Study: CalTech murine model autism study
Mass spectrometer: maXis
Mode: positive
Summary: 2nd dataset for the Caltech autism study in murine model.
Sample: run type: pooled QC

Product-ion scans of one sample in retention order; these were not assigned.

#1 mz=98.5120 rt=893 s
MZ=77.002 rel_int=1
MZ=77.999 rel_int=8
MZ=82.996 rel_int=2
MZ=86.006 rel_int=6
MZ=87.004 rel_int=100
MZ=88.005 rel_int=3
MZ=90.949 rel_int=6
MZ=95.012 rel_int=4
MZ=95.989 rel_int=2
MZ=96.009 rel_int=85
MZ=97.010 rel_int=3

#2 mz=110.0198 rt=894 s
MZ=77.999 rel_int=12
MZ=82.997 rel_int=1
MZ=86.006 rel_int=6
MZ=87.004 rel_int=100
MZ=88.005 rel_int=1
MZ=90.008 rel_int=2
MZ=90.948 rel_int=4
MZ=95.012 rel_int=5
MZ=96.009 rel_int=55
MZ=97.010 rel_int=2
MZ=98.014 rel_int=8
MZ=99.013 rel_int=34
MZ=99.947 rel_int=6
MZ=100.016 rel_int=2
MZ=104.016 rel_int=1
MZ=105.015 rel_int=5
MZ=108.019 rel_int=4
MZ=110.021 rel_int=2

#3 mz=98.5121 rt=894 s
MZ=77.999 rel_int=12
MZ=86.006 rel_int=5
MZ=87.004 rel_int=100
MZ=88.005 rel_int=3
MZ=90.007 rel_int=1
MZ=90.947 rel_int=5
MZ=95.011 rel_int=5
MZ=96.009 rel_int=70
MZ=97.010 rel_int=5

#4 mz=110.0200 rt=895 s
MZ=77.999 rel_int=13
MZ=86.007 rel_int=8
MZ=87.004 rel_int=100
MZ=90.007 rel_int=1
MZ=90.949 rel_int=3
MZ=95.011 rel_int=3
MZ=96.009 rel_int=50
MZ=97.011 rel_int=1
MZ=98.014 rel_int=6
MZ=99.013 rel_int=37
MZ=99.947 rel_int=4
MZ=100.944 rel_int=1
MZ=105.013 rel_int=2
MZ=108.018 rel_int=2
MZ=110.021 rel_int=2

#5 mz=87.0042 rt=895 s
MZ=82.000 rel_int=17
MZ=84.013 rel_int=23
MZ=87.005 rel_int=100

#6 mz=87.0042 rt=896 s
MZ=86.007 rel_int=93
MZ=86.032 rel_int=9
MZ=86.113 rel_int=7
MZ=87.004 rel_int=100

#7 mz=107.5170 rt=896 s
MZ=77.002 rel_int=26
MZ=78.011 rel_int=25
MZ=79.021 rel_int=58
MZ=82.931 rel_int=45
MZ=86.008 rel_int=100
MZ=86.995 rel_int=29
MZ=93.020 rel_int=36
MZ=93.978 rel_int=37
MZ=95.009 rel_int=23
MZ=95.029 rel_int=32
MZ=97.018 rel_int=35
MZ=97.952 rel_int=65
MZ=99.012 rel_int=27

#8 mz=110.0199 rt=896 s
MZ=77.999 rel_int=11
MZ=82.997 rel_int=2
MZ=86.006 rel_int=6
MZ=87.004 rel_int=100
MZ=88.005 rel_int=2
MZ=90.948 rel_int=4
MZ=95.012 rel_int=5
MZ=96.009 rel_int=55
MZ=97.009 rel_int=1
MZ=98.014 rel_int=10
MZ=99.013 rel_int=39
MZ=99.947 rel_int=7
MZ=105.015 rel_int=4
MZ=108.019 rel_int=3
MZ=110.021 rel_int=5

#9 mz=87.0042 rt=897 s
MZ=85.004 rel_int=36
MZ=87.004 rel_int=100

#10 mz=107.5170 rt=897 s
MZ=77.002 rel_int=19
MZ=83.948 rel_int=7
MZ=86.007 rel_int=100
MZ=87.005 rel_int=9
MZ=93.018 rel_int=6
MZ=93.978 rel_int=8
MZ=95.009 rel_int=26
MZ=96.007 rel_int=7
MZ=96.121 rel_int=6
MZ=97.952 rel_int=17
MZ=97.983 rel_int=12
MZ=98.946 rel_int=5
MZ=100.942 rel_int=8

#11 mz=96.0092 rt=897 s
MZ=84.038 rel_int=36
MZ=85.007 rel_int=46
MZ=86.006 rel_int=34
MZ=87.006 rel_int=48
MZ=94.010 rel_int=100

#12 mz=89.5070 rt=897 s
MZ=77.999 rel_int=9
MZ=86.007 rel_int=7
MZ=87.004 rel_int=100

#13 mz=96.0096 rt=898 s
MZ=74.937 rel_int=1
MZ=77.002 rel_int=4
MZ=77.999 rel_int=9
MZ=81.938 rel_int=3
MZ=85.976 rel_int=1
MZ=86.007 rel_int=36
MZ=87.005 rel_int=100
MZ=88.007 rel_int=4
MZ=88.953 rel_int=3
MZ=90.948 rel_int=14
MZ=93.024 rel_int=1
MZ=94.066 rel_int=1
MZ=96.010 rel_int=56

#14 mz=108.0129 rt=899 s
MZ=77.002 rel_int=1
MZ=78.000 rel_int=14
MZ=81.938 rel_int=3
MZ=82.997 rel_int=2
MZ=86.007 rel_int=19
MZ=87.005 rel_int=100
MZ=88.007 rel_int=1
MZ=88.953 rel_int=1
MZ=89.962 rel_int=1
MZ=90.949 rel_int=10
MZ=95.013 rel_int=12
MZ=96.010 rel_int=41
MZ=97.008 rel_int=2
MZ=97.988 rel_int=2
MZ=98.014 rel_int=4
MZ=99.014 rel_int=6
MZ=99.948 rel_int=19
MZ=100.942 rel_int=1
MZ=105.014 rel_int=3
MZ=105.997 rel_int=1

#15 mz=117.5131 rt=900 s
MZ=74.938 rel_int=20
MZ=79.021 rel_int=26
MZ=85.008 rel_int=11
MZ=89.962 rel_int=17
MZ=90.946 rel_int=45
MZ=92.947 rel_int=12
MZ=97.969 rel_int=25
MZ=98.986 rel_int=17
MZ=103.960 rel_int=14
MZ=105.935 rel_int=15
MZ=105.998 rel_int=36
MZ=108.961 rel_int=14
MZ=112.940 rel_int=18
MZ=112.958 rel_int=28
MZ=113.965 rel_int=100
MZ=114.970 rel_int=18
MZ=115.942 rel_int=34
MZ=115.964 rel_int=96
MZ=116.004 rel_int=55

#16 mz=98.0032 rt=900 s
MZ=77.999 rel_int=10
MZ=86.006 rel_int=5
MZ=87.005 rel_int=100
MZ=88.005 rel_int=2
MZ=90.947 rel_int=7
MZ=95.012 rel_int=2
MZ=96.010 rel_int=47

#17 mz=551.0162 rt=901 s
MZ=115.960 rel_int=25
MZ=133.971 rel_int=14
MZ=184.954 rel_int=4
MZ=196.028 rel_int=4
MZ=330.975 rel_int=6
MZ=336.798 rel_int=6
MZ=342.885 rel_int=4
MZ=433.953 rel_int=6
MZ=453.957 rel_int=3
MZ=512.183 rel_int=4
MZ=525.996 rel_int=10
MZ=526.834 rel_int=3
MZ=526.992 rel_int=100
MZ=527.497 rel_int=23
MZ=527.987 rel_int=5
MZ=529.977 rel_int=4
MZ=537.501 rel_int=5
MZ=538.502 rel_int=68
MZ=539.000 rel_int=18
MZ=539.499 rel_int=13
MZ=540.503 rel_int=7
MZ=548.871 rel_int=4
